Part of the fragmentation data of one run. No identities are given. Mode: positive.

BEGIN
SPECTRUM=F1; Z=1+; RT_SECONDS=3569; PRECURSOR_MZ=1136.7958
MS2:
1119.7725 : 3
1118.9110 : 100
974.8392 : 5
956.7841 : 8
650.7891 : 13
632.6675 : 26
END

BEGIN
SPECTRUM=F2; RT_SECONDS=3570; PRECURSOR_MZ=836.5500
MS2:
777.6356 : 100
776.7399 : 87
775.8065 : 3
695.6996 : 4
653.6509 : 13
652.6456 : 6
651.6301 : 74
184.0464 : 3
END

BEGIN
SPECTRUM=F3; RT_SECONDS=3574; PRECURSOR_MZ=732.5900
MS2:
714.6622 : 7
592.4439 : 4
591.6451 : 100
394.3508 : 9
393.3611 : 15
392.3464 : 9
366.3093 : 5
365.3055 : 8
364.2942 : 7
184.0565 : 37
END

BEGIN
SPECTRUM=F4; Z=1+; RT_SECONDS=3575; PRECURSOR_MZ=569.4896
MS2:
552.5068 : 13
551.5181 : 100
524.4786 : 13
513.5220 : 19
511.5145 : 9
303.2841 : 16
285.2205 : 76
267.1715 : 60
243.2404 : 8
215.1444 : 29
END

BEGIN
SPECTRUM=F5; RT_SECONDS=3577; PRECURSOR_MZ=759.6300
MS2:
741.6812 : 16
700.5579 : 5
661.6390 : 11
618.6758 : 22
185.0280 : 3
184.0650 : 100
END

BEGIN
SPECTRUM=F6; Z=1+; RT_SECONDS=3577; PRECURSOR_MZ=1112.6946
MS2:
1011.5753 : 4
955.5143 : 21
899.4522 : 63
843.3900 : 100
787.3268 : 53
731.2651 : 14
END

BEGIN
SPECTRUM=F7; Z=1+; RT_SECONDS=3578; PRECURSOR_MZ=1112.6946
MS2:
1067.6990 : 71
1012.3746 : 4
1011.6270 : 100
955.5479 : 42
899.5206 : 8
END

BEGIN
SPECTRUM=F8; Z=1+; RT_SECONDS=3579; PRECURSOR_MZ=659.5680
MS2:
642.5165 : 24
641.4836 : 100
602.6176 : 8
601.5116 : 19
599.6086 : 20
585.5888 : 8
377.3904 : 8
336.2853 : 23
327.2406 : 9
315.2647 : 8
END

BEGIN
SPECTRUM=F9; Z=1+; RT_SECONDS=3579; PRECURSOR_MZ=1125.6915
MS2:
1082.1838 : 6
899.4579 : 7
843.3904 : 69
787.3259 : 100
731.2651 : 86
675.2054 : 34
619.1111 : 9
550.5272 : 6
514.3849 : 6
463.9088 : 6
END

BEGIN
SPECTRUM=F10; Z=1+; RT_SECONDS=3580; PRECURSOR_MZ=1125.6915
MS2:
1108.2634 : 9
1107.2682 : 15
1067.7316 : 42
1066.8969 : 5
1066.0179 : 8
1063.5692 : 6
1011.6553 : 100
955.5647 : 78
899.5688 : 30
867.7646 : 5
END

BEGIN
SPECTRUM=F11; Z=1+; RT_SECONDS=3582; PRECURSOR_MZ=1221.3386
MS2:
1213.9045 : 100
1187.2688 : 86
1186.2319 : 24
1178.3225 : 33
1161.0079 : 33
1115.4922 : 34
1099.8296 : 92
685.4850 : 44
576.4799 : 25
445.2221 : 50
END

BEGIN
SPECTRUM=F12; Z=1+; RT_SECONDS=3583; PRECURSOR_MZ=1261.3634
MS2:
1244.8760 : 100
1244.1277 : 91
1202.0240 : 11
1176.7383 : 10
1168.1826 : 10
1011.7950 : 10
970.9153 : 15
955.8336 : 16
955.0254 : 22
926.0328 : 11
END

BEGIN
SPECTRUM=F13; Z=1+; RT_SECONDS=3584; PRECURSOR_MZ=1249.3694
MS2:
1187.3757 : 47
1186.4381 : 39
515.7679 : 46
445.1301 : 40
431.1072 : 100
429.2029 : 68
357.1034 : 43
355.1753 : 71
341.0624 : 36
281.8745 : 36
END

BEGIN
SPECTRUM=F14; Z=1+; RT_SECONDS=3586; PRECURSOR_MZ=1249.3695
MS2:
1186.3221 : 72
890.0234 : 31
503.1551 : 100
445.2542 : 33
430.1793 : 31
429.1441 : 68
371.2203 : 29
356.1124 : 55
355.1741 : 73
341.0265 : 74
END

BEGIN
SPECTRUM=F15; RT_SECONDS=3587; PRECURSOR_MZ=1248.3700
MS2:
1185.4425 : 25
968.0674 : 18
503.0714 : 54
445.1766 : 15
429.1022 : 99
415.1160 : 11
355.0856 : 100
341.1573 : 31
281.0690 : 24
267.0823 : 10
END

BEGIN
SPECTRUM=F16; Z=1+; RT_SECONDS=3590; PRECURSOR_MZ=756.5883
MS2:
738.6528 : 26
697.5321 : 100
615.6143 : 12
573.5547 : 14
420.3415 : 45
392.3188 : 47
390.3157 : 75
367.3669 : 20
365.3321 : 14
364.2886 : 20
END

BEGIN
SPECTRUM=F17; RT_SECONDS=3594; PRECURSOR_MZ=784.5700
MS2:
725.5752 : 100
724.7177 : 10
643.6861 : 14
601.5994 : 15
END

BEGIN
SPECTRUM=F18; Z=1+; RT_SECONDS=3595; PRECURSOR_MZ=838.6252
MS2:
791.6873 : 6
780.6719 : 5
779.6349 : 33
778.6548 : 83
777.6376 : 7
756.7062 : 8
654.5771 : 12
653.6085 : 100
652.6921 : 5
184.0337 : 51
END

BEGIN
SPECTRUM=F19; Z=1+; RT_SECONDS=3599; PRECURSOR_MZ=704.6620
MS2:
687.6055 : 15
686.5615 : 30
599.5100 : 8
563.5418 : 26
392.2450 : 100
365.2153 : 11
364.3087 : 21
341.3406 : 7
313.2234 : 20
183.9601 : 21
END

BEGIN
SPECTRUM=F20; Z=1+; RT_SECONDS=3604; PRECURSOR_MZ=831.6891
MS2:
813.7256 : 16
788.6731 : 12
787.4669 : 13
773.6460 : 12
772.6031 : 11
690.7328 : 5
689.6082 : 5
447.3510 : 8
446.3419 : 7
184.0057 : 100
END

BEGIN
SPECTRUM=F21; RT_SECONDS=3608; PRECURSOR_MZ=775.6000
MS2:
732.4974 : 5
651.5845 : 5
634.5833 : 7
186.0768 : 5
185.0760 : 15
184.0722 : 100
END

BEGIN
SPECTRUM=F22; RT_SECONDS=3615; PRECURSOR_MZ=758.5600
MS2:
740.7010 : 8
699.5704 : 31
698.5875 : 42
617.6494 : 100
574.5468 : 5
421.3640 : 6
393.3378 : 5
392.3055 : 7
391.3232 : 8
184.0620 : 56
END

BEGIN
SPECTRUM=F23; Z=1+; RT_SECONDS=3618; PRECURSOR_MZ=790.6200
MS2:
747.5718 : 5
649.6818 : 8
605.6227 : 100
186.0872 : 5
185.0090 : 15
184.0284 : 60
END

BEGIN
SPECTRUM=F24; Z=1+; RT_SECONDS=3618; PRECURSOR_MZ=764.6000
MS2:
186.0767 : 10
185.0760 : 23
184.0723 : 100
124.9992 : 3
END

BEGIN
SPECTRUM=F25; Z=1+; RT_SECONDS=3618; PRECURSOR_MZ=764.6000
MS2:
640.6215 : 8
639.6111 : 8
623.5626 : 3
185.9655 : 11
184.9580 : 29
184.0057 : 100
END

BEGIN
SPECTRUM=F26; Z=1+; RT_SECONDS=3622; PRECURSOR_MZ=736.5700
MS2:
186.0767 : 12
185.0760 : 25
184.0724 : 100
END

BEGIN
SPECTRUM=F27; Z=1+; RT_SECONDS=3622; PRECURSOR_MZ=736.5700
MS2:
612.6680 : 26
186.0556 : 13
185.0507 : 30
184.0397 : 100
END

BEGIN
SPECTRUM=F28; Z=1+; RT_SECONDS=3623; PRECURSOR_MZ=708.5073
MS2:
607.3876 : 11
551.3253 : 50
495.2633 : 100
439.2013 : 19
185.0759 : 6
184.0723 : 25
END

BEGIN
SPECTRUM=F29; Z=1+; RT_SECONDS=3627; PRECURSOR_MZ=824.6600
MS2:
824.6699 : 5
765.6362 : 15
764.6558 : 18
684.4260 : 4
683.6412 : 100
184.0340 : 29
END

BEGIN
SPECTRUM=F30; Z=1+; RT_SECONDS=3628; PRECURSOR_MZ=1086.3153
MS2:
1067.9519 : 17
1051.4504 : 26
1050.7755 : 13
1037.2198 : 100
577.1499 : 10
503.1360 : 22
429.0902 : 26
355.0278 : 59
341.0435 : 14
281.0804 : 18
END

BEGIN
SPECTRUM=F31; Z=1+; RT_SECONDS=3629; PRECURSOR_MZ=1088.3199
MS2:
1053.2858 : 51
1039.3668 : 100
1038.5507 : 26
503.1603 : 15
431.1454 : 21
429.0410 : 23
357.0724 : 16
356.0841 : 22
355.0929 : 45
341.0677 : 13
END

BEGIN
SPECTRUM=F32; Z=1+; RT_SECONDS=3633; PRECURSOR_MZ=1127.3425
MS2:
1112.7979 : 22
1111.3903 : 15
1110.2532 : 52
1074.8733 : 16
995.7928 : 20
894.7157 : 23
836.0331 : 14
813.8774 : 16
687.8240 : 17
498.5165 : 100
END

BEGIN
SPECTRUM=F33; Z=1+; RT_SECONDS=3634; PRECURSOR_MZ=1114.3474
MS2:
1069.6542 : 100
1038.2423 : 55
504.1647 : 27
503.2459 : 53
430.1560 : 44
429.0883 : 38
356.1451 : 46
355.1348 : 100
341.0989 : 21
281.1311 : 23
END

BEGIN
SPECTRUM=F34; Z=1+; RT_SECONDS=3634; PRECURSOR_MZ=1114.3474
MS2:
1069.7213 : 19
1068.6967 : 100
1067.8363 : 9
1037.2454 : 20
503.0861 : 26
429.0776 : 18
355.1216 : 39
341.0699 : 8
281.0223 : 13
266.9880 : 6
END

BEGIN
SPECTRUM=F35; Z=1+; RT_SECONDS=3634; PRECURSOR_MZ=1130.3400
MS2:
1082.9814 : 81
1072.0677 : 100
1035.9027 : 83
968.8143 : 100
887.4918 : 85
873.5930 : 95
842.0023 : 66
654.3441 : 64
498.4283 : 72
341.0533 : 66
END

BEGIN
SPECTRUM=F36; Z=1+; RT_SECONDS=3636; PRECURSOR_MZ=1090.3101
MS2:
1055.3674 : 32
1041.1387 : 100
506.1841 : 11
431.2162 : 27
358.1327 : 10
357.1682 : 22
356.1288 : 19
355.1151 : 23
341.2302 : 8
281.0272 : 14
END

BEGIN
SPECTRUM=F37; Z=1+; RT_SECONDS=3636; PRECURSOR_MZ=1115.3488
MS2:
1071.6588 : 33
1040.3749 : 59
505.1688 : 75
504.0850 : 45
431.0752 : 32
429.1129 : 72
358.1331 : 27
357.1678 : 44
356.0703 : 75
355.0419 : 100
END

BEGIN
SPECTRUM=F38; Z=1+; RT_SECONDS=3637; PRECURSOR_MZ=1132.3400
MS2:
1114.9263 : 100
1032.7250 : 68
971.0090 : 39
969.7904 : 41
857.6936 : 43
685.5126 : 52
651.6066 : 53
628.7419 : 67
574.6560 : 47
562.5690 : 40
END

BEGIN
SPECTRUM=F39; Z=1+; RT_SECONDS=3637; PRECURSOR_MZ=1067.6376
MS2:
955.5141 : 15
899.4518 : 37
843.3899 : 100
787.3267 : 59
731.2651 : 15
END

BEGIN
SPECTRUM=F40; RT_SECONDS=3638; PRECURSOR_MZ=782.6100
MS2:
641.5837 : 14
599.4960 : 11
419.3499 : 8
392.2905 : 10
391.3189 : 50
363.2874 : 10
265.2707 : 12
264.2674 : 15
184.0723 : 100
146.9811 : 10
END

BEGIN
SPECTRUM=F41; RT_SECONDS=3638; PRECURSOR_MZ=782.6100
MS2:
764.6470 : 19
723.5333 : 35
641.5913 : 100
601.6357 : 22
420.2992 : 17
393.2662 : 10
392.2766 : 68
391.3122 : 26
264.2034 : 9
184.0105 : 10
END

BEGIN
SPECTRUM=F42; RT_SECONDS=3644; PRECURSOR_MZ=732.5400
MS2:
714.6503 : 8
677.2825 : 5
676.2681 : 28
591.6111 : 80
394.3004 : 6
393.2889 : 10
392.2899 : 7
365.2357 : 7
364.2538 : 4
183.9896 : 100
END

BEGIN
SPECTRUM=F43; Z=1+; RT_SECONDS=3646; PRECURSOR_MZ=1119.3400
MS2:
1042.3271 : 17
957.9471 : 22
956.8989 : 42
794.7802 : 12
726.7537 : 14
633.7620 : 45
632.7245 : 100
614.6761 : 52
357.1431 : 15
264.2722 : 51
END

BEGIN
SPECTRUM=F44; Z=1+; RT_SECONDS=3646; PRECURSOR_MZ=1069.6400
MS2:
1013.5825 : 17
957.5209 : 100
956.5181 : 24
901.4576 : 94
900.4544 : 36
845.3953 : 71
844.3924 : 41
843.3902 : 7
789.3328 : 15
788.3303 : 9
END

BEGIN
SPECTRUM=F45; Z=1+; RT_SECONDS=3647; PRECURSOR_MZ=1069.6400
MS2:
1014.3694 : 6
1013.6254 : 100
1012.7616 : 18
957.5754 : 16
956.6099 : 4
END

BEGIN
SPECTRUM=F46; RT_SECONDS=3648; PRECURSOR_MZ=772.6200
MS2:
754.7000 : 7
729.6573 : 4
713.6075 : 7
712.6091 : 3
631.6402 : 54
532.4620 : 5
184.0306 : 100
END

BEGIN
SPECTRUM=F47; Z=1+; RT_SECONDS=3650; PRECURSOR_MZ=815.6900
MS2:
797.7487 : 18
796.7676 : 13
186.0229 : 6
185.0735 : 21
184.0676 : 100
END

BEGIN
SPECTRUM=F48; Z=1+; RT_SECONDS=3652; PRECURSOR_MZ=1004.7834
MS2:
986.6912 : 75
944.7911 : 25
942.0479 : 40
923.9797 : 30
723.6028 : 70
625.5754 : 100
624.5692 : 35
437.1502 : 40
430.2923 : 23
402.2198 : 45
END

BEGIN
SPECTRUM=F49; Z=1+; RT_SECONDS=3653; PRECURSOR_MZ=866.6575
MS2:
808.7444 : 4
807.6483 : 7
784.6929 : 16
681.6207 : 35
183.9485 : 100
END

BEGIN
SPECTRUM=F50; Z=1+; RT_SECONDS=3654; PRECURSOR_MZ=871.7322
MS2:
853.8139 : 4
812.5594 : 11
730.5784 : 7
688.5394 : 10
490.3121 : 5
466.2235 : 3
319.8431 : 3
185.0762 : 7
184.0723 : 100
146.9806 : 6
END

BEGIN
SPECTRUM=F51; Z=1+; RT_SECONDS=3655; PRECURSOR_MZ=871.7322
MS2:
854.8159 : 8
853.7582 : 52
829.6885 : 35
813.6689 : 19
812.6047 : 100
811.7714 : 26
785.6757 : 6
731.6140 : 39
688.6398 : 26
686.7656 : 59
END

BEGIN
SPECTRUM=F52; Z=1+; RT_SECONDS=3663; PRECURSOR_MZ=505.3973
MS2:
497.5016 : 7
488.4389 : 27
487.4927 : 100
460.3514 : 37
459.4505 : 12
447.3254 : 7
445.4719 : 14
379.2664 : 7
375.4395 : 8
283.1206 : 10
END

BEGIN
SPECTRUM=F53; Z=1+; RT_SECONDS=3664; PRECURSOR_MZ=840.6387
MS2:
781.7128 : 4
780.6597 : 14
656.5966 : 3
655.6347 : 100
184.0140 : 40
END

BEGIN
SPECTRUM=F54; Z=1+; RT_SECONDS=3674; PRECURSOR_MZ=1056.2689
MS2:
463.2214 : 44
446.1744 : 60
445.0232 : 55
430.0825 : 51
429.1550 : 52
372.1105 : 51
371.0920 : 64
356.0022 : 70
355.0252 : 100
340.9808 : 46
END

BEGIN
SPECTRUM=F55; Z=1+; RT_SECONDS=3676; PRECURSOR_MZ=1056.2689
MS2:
1038.0376 : 31
519.1614 : 21
445.0685 : 88
429.1111 : 54
371.0844 : 87
355.0909 : 100
341.0269 : 43
324.9353 : 18
280.9981 : 42
266.9669 : 27
END

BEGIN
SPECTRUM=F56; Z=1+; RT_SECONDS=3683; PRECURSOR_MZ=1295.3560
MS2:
1278.6523 : 25
1261.3940 : 100
1253.1277 : 22
1093.7136 : 20
1047.7935 : 17
844.7628 : 16
811.6328 : 20
783.1016 : 12
431.0870 : 10
355.2822 : 12
END

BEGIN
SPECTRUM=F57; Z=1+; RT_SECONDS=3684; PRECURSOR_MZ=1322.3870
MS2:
1260.2958 : 100
1259.2596 : 41
503.1880 : 56
430.1696 : 40
429.1649 : 99
356.1024 : 33
355.0617 : 64
341.9750 : 34
341.0706 : 30
281.9593 : 24
END

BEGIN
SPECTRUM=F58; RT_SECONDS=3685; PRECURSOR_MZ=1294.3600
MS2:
1260.1332 : 19
1259.2166 : 100
1257.3320 : 9
1242.9175 : 20
1235.1953 : 9
995.9255 : 10
787.5195 : 8
711.7206 : 15
429.0935 : 14
355.3778 : 17
END

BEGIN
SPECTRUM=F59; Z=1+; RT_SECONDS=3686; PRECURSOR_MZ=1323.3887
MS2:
1262.1990 : 97
505.1169 : 18
503.4345 : 18
431.1548 : 47
430.2132 : 100
429.2602 : 29
357.0212 : 17
356.0723 : 32
355.0604 : 39
341.0563 : 38
END

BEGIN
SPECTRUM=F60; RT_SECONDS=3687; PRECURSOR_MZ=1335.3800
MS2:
1292.4446 : 100
1250.2642 : 76
1204.2156 : 79
1194.3018 : 86
1161.1061 : 77
1131.7084 : 95
942.8361 : 89
772.8384 : 96
646.6166 : 65
586.3573 : 61
END

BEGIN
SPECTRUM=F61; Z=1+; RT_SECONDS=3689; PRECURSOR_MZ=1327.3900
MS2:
1264.3640 : 100
1248.3811 : 29
504.1234 : 37
432.1657 : 59
431.1443 : 28
429.1334 : 73
372.1345 : 47
356.0615 : 67
355.0082 : 65
342.0717 : 32
END

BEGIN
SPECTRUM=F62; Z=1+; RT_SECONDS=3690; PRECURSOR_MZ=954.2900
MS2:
533.1898 : 5
475.4139 : 4
436.1526 : 5
333.6523 : 5
281.9698 : 5
239.0742 : 17
238.0780 : 25
237.0780 : 100
183.0016 : 4
126.9109 : 4
END

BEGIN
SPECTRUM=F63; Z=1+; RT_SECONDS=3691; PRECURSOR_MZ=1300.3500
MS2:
1265.2319 : 100
END

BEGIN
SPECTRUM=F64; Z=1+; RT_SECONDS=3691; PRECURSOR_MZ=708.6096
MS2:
663.4493 : 9
607.3884 : 53
551.3258 : 100
495.2637 : 89
439.2034 : 6
186.0765 : 4
185.0764 : 10
184.0724 : 41
END

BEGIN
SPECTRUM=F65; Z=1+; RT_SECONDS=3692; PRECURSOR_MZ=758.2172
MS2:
415.0349 : 50
359.0270 : 64
355.0681 : 38
341.0164 : 43
299.0605 : 90
281.0499 : 72
225.0418 : 29
221.0832 : 34
184.0723 : 100
149.0442 : 63
END

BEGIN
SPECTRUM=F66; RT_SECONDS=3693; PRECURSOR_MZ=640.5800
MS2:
624.3150 : 4
623.5687 : 100
622.7516 : 10
605.5564 : 100
367.2986 : 15
341.9084 : 5
341.2588 : 74
339.2476 : 63
313.2466 : 13
283.2154 : 4
END

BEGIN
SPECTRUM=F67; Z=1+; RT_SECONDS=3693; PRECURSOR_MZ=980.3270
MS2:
963.0808 : 45
962.1189 : 54
917.9183 : 20
903.3112 : 100
862.6180 : 19
835.8428 : 44
600.6107 : 47
599.5171 : 34
429.1479 : 32
355.0800 : 41
END

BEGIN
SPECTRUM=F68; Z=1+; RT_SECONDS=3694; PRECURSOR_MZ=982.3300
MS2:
964.9427 : 49
963.9409 : 24
938.1805 : 14
924.3169 : 19
906.1018 : 17
905.3079 : 41
901.9471 : 12
836.7710 : 100
835.7473 : 97
331.0719 : 12
END

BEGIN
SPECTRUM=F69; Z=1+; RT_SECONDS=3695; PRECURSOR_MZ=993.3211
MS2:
976.9320 : 100
975.8168 : 64
936.7260 : 30
934.0065 : 18
918.7094 : 19
830.9886 : 20
812.8628 : 20
810.7772 : 33
781.5956 : 31
427.3726 : 18
END

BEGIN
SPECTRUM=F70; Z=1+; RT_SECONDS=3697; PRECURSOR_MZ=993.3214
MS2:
976.8124 : 61
976.0197 : 86
975.1989 : 89
957.3625 : 33
934.8733 : 44
933.6744 : 100
797.8406 : 32
786.8505 : 29
741.7644 : 31
678.6234 : 30
END

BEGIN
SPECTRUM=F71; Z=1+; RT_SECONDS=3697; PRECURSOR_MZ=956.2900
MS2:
911.5219 : 6
900.4522 : 100
899.4481 : 46
844.3996 : 15
740.0718 : 7
732.2350 : 7
239.0755 : 18
238.0777 : 15
237.0779 : 39
177.8501 : 6
END

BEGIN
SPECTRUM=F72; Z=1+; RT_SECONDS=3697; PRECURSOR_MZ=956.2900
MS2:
907.2399 : 100
900.5432 : 23
899.5352 : 23
685.2908 : 3
239.2015 : 3
238.0921 : 4
237.0965 : 5
END

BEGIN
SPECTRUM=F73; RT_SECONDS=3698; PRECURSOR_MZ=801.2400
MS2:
783.7443 : 11
782.7306 : 19
758.7047 : 8
757.6541 : 11
741.6044 : 14
660.6438 : 52
659.6566 : 90
638.6210 : 9
185.0303 : 10
184.0002 : 100
END

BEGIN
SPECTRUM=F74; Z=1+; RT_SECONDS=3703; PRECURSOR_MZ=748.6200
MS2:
730.5835 : 5
607.5762 : 15
385.2303 : 8
364.2186 : 19
185.0029 : 3
183.9887 : 100
END

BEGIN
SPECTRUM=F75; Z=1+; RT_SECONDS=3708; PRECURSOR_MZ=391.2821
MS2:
373.3334 : 9
279.1155 : 95
260.9941 : 25
166.9819 : 20
148.9836 : 100
113.0629 : 35
71.0548 : 14
END

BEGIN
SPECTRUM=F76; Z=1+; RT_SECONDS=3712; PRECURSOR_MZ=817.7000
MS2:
186.0768 : 11
185.0760 : 23
184.0723 : 100
124.9993 : 7
END

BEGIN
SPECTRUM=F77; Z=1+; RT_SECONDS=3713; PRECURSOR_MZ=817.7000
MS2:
799.7887 : 14
798.7848 : 9
758.6324 : 5
757.5895 : 5
186.0224 : 13
185.0237 : 27
184.0123 : 100
END

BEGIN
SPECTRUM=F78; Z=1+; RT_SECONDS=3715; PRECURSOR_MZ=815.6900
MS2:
797.8094 : 15
796.7328 : 7
185.9891 : 3
184.9922 : 12
184.0043 : 100
END

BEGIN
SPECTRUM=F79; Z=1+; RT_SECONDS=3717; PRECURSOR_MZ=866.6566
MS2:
848.7346 : 6
808.8038 : 5
807.7627 : 7
784.5934 : 10
725.7504 : 3
681.7378 : 31
524.4314 : 4
183.9918 : 100
END

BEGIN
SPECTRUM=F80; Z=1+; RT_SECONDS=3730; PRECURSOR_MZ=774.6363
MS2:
756.7390 : 6
731.5922 : 12
650.6486 : 4
633.6492 : 68
390.2988 : 5
184.0488 : 100
END

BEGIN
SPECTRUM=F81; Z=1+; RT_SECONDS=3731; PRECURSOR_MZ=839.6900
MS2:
821.7937 : 5
780.6615 : 37
779.7168 : 100
778.6940 : 9
698.7119 : 10
655.6791 : 3
654.6631 : 11
184.0456 : 17
END

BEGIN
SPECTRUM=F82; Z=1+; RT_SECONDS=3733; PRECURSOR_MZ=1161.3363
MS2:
1127.3668 : 36
1113.1949 : 100
1112.0367 : 16
504.1732 : 9
431.1757 : 25
430.2139 : 17
429.1844 : 32
356.0020 : 16
355.0282 : 25
341.0318 : 9
END

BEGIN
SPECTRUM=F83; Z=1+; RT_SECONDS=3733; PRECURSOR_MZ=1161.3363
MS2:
1126.3062 : 23
1112.2241 : 100
504.2484 : 8
503.1523 : 14
445.0851 : 7
430.1769 : 17
429.1671 : 35
356.1493 : 13
355.1922 : 27
281.0799 : 7
END

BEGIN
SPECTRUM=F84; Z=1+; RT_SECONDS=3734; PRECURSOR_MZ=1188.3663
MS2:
1126.4299 : 45
1112.3888 : 69
504.1586 : 16
503.1548 : 13
430.1156 : 53
429.1144 : 100
356.1802 : 32
355.0675 : 71
341.0400 : 32
281.1150 : 28
END

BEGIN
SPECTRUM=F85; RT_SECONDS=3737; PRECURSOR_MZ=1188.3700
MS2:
1125.3215 : 23
1111.2510 : 52
503.2214 : 25
445.1696 : 20
429.0843 : 100
371.1551 : 11
355.0624 : 87
341.0893 : 29
281.0872 : 33
267.0514 : 13
END

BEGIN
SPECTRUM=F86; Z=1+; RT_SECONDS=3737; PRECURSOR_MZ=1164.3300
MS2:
1129.4093 : 30
1115.3502 : 100
1114.3723 : 15
431.1271 : 28
430.1127 : 11
429.1413 : 14
358.1323 : 10
357.2004 : 16
356.2202 : 13
355.1618 : 24
END

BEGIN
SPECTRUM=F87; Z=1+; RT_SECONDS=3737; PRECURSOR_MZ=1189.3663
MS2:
1128.4132 : 44
1114.1641 : 100
503.1204 : 39
431.1250 : 45
430.0461 : 88
429.1702 : 56
357.0925 : 36
356.0995 : 82
355.0937 : 89
342.0189 : 33
END

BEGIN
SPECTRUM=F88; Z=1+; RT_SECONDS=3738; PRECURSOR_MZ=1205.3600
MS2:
1178.1338 : 100
1142.2384 : 85
1124.4034 : 8
1059.7939 : 72
1021.9866 : 27
997.1583 : 40
945.3557 : 38
683.5898 : 10
314.1514 : 16
END

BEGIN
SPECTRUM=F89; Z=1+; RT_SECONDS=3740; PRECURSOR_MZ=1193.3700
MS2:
1130.3363 : 75
1116.2257 : 100
432.0185 : 59
431.0842 : 98
430.1207 : 78
429.1662 : 76
359.1411 : 40
357.0243 : 55
356.0233 : 56
282.9866 : 38
END

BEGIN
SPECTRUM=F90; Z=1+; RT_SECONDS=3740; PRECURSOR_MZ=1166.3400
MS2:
1080.9696 : 82
828.6348 : 100
824.6484 : 85
722.0723 : 89
676.4629 : 97
589.4558 : 93
553.2355 : 81
398.9752 : 83
361.1910 : 85
112.9727 : 88
END

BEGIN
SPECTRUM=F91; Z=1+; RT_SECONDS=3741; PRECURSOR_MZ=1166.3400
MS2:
1131.4623 : 39
1117.4008 : 100
1116.4104 : 20
432.1205 : 15
431.1228 : 24
429.1016 : 11
360.0951 : 11
357.0936 : 15
356.1370 : 11
355.1415 : 33
END

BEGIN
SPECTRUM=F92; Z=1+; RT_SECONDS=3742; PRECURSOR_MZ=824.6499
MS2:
806.6738 : 6
765.5922 : 28
764.6052 : 19
684.2607 : 3
683.6289 : 100
662.7736 : 5
644.7281 : 9
641.6904 : 4
183.9694 : 72
END

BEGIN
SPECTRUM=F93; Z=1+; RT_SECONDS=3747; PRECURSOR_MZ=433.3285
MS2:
322.9123 : 36
320.9484 : 33
307.1499 : 24
293.1682 : 27
289.1193 : 100
275.1555 : 79
148.9965 : 20
141.0444 : 65
127.0792 : 57
85.1207 : 31
END

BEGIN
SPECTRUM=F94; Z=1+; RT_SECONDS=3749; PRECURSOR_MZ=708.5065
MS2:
663.4498 : 17
607.3881 : 65
551.3255 : 100
495.2634 : 61
439.2005 : 4
186.0768 : 4
185.0760 : 9
184.0722 : 38
END

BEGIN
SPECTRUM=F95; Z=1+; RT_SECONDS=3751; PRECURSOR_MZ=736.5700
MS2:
186.0767 : 11
185.0760 : 25
184.0724 : 100
END

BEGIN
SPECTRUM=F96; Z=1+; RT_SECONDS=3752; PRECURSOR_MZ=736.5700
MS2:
718.7339 : 5
691.5768 : 12
612.7291 : 7
595.7343 : 3
186.0275 : 13
185.0202 : 31
184.0372 : 100
END

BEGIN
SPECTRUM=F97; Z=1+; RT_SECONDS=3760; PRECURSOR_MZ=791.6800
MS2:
773.7555 : 8
772.9535 : 4
748.5894 : 7
650.6101 : 10
606.6104 : 17
185.9917 : 9
185.0102 : 22
184.0109 : 100
END

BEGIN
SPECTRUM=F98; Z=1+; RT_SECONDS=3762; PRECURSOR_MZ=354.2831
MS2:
337.2450 : 31
336.4094 : 8
175.0588 : 68
103.0656 : 100
END

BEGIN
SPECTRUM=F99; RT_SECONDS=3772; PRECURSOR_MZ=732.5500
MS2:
715.5874 : 7
714.6757 : 12
591.5992 : 21
420.3347 : 12
393.2534 : 4
392.2528 : 7
369.3012 : 8
365.2509 : 3
364.2602 : 28
184.0221 : 100
END

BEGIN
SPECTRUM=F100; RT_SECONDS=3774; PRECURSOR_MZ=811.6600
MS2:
793.7781 : 5
753.4869 : 5
752.6614 : 100
751.7212 : 64
750.8893 : 6
670.7167 : 16
628.6782 : 6
627.6627 : 4
184.0486 : 16
END

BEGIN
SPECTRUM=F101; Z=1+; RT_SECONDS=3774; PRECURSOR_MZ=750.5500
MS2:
705.4968 : 32
626.5814 : 10
579.3570 : 55
453.2168 : 51
327.0766 : 30
186.0767 : 9
185.0759 : 22
184.0723 : 100
146.9810 : 8
124.9992 : 6
END

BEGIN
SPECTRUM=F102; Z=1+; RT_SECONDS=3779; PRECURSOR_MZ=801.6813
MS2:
783.7458 : 24
660.6550 : 15
184.0221 : 100
END

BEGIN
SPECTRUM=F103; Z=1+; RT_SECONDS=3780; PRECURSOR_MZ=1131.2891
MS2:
519.1851 : 41
446.1695 : 57
445.3087 : 100
429.1540 : 54
372.1647 : 46
371.1844 : 94
356.0653 : 42
355.0527 : 96
342.0753 : 58
341.0256 : 55
END

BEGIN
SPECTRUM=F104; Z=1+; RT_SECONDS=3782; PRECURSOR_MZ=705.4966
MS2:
705.4974 : 78
579.3574 : 100
453.2173 : 67
327.0769 : 26
184.0724 : 7
END

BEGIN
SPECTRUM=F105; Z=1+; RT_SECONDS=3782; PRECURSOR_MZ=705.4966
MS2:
705.4989 : 10
580.1027 : 5
579.3751 : 100
453.2716 : 11
END

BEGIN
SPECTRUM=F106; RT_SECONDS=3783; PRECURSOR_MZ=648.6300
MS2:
631.5556 : 12
630.6252 : 100
618.6718 : 6
612.4850 : 4
603.4409 : 13
593.3677 : 11
592.4608 : 5
END

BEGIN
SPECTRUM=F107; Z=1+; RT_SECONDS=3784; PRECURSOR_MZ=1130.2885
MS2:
446.1263 : 42
445.1528 : 80
430.0760 : 37
429.0543 : 50
372.0306 : 42
371.0389 : 72
356.0761 : 44
355.0530 : 100
342.0279 : 38
341.0002 : 48
END

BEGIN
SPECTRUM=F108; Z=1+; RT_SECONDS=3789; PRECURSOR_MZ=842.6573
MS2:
824.7729 : 10
823.9128 : 4
784.6262 : 9
783.6127 : 9
782.5559 : 5
757.6011 : 14
657.6130 : 43
656.5728 : 6
183.9749 : 100
END

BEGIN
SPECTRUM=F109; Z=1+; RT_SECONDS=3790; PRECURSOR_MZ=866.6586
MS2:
848.8657 : 7
808.6403 : 10
807.5902 : 29
806.7021 : 8
784.6531 : 10
781.7258 : 5
779.6582 : 5
725.7502 : 7
681.6084 : 36
183.9612 : 100
END

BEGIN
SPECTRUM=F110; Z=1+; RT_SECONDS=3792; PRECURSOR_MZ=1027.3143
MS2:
311.0970 : 4
239.0745 : 16
238.0787 : 23
237.0780 : 100
223.0616 : 8
163.0598 : 4
END

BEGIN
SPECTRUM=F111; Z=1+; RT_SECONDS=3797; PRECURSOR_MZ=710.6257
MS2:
693.6792 : 7
692.7565 : 5
665.5057 : 100
664.5638 : 11
647.5657 : 7
577.5857 : 14
576.5961 : 5
439.4340 : 8
438.4128 : 8
410.4407 : 6
END

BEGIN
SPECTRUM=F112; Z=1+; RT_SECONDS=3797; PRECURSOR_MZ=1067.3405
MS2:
1051.0521 : 73
1049.9662 : 100
1033.1998 : 33
1025.0813 : 34
1012.7146 : 80
1011.5039 : 54
1008.8079 : 41
1007.2511 : 41
759.5225 : 37
430.2918 : 45
END

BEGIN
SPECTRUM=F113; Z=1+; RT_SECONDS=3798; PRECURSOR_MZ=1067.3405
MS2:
1050.0232 : 28
1049.0977 : 37
1011.5248 : 100
1008.2533 : 25
979.9286 : 15
955.6674 : 18
836.6639 : 17
759.7025 : 17
758.4637 : 20
757.5536 : 40
END

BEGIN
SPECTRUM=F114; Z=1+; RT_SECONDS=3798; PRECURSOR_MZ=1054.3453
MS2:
1037.9506 : 55
1037.1010 : 47
1019.0492 : 28
997.7612 : 26
995.9465 : 30
978.4302 : 100
844.7729 : 17
838.6360 : 20
835.6693 : 17
825.8580 : 18
END

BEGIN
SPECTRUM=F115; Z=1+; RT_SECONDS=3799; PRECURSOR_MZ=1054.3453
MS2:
1036.8892 : 52
1035.9352 : 58
995.8936 : 17
993.9891 : 39
980.3365 : 16
977.2699 : 100
965.9026 : 14
953.6509 : 13
429.0521 : 14
355.1543 : 19
END

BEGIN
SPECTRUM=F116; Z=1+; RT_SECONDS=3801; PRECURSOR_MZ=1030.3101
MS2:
698.6938 : 5
432.0352 : 4
250.8914 : 4
239.0748 : 38
238.0785 : 41
237.0782 : 100
233.9898 : 4
163.0594 : 7
124.9445 : 4
END

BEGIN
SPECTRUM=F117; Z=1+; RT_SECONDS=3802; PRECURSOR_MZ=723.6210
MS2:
706.6150 : 28
705.6333 : 47
678.4921 : 28
664.1356 : 11
649.4640 : 10
625.6377 : 36
603.5950 : 12
600.5452 : 9
599.5729 : 100
364.2983 : 11
END

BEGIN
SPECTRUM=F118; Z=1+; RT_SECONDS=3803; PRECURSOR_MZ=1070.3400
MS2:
1053.8333 : 31
1053.0026 : 78
1051.9685 : 100
1034.2954 : 35
996.9714 : 40
982.1359 : 40
922.3484 : 26
663.8265 : 34
371.1254 : 27
355.2386 : 31
END

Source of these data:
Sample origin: Mus musculus
Instrument: LTQ Orbitrap Velos
Preparation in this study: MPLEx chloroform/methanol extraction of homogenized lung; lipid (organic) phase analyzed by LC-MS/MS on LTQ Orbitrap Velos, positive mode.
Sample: method: lipidomics LC-MS/MS positive mode, LTQ Orbitrap Velos; time: 4 days; material: lung
Data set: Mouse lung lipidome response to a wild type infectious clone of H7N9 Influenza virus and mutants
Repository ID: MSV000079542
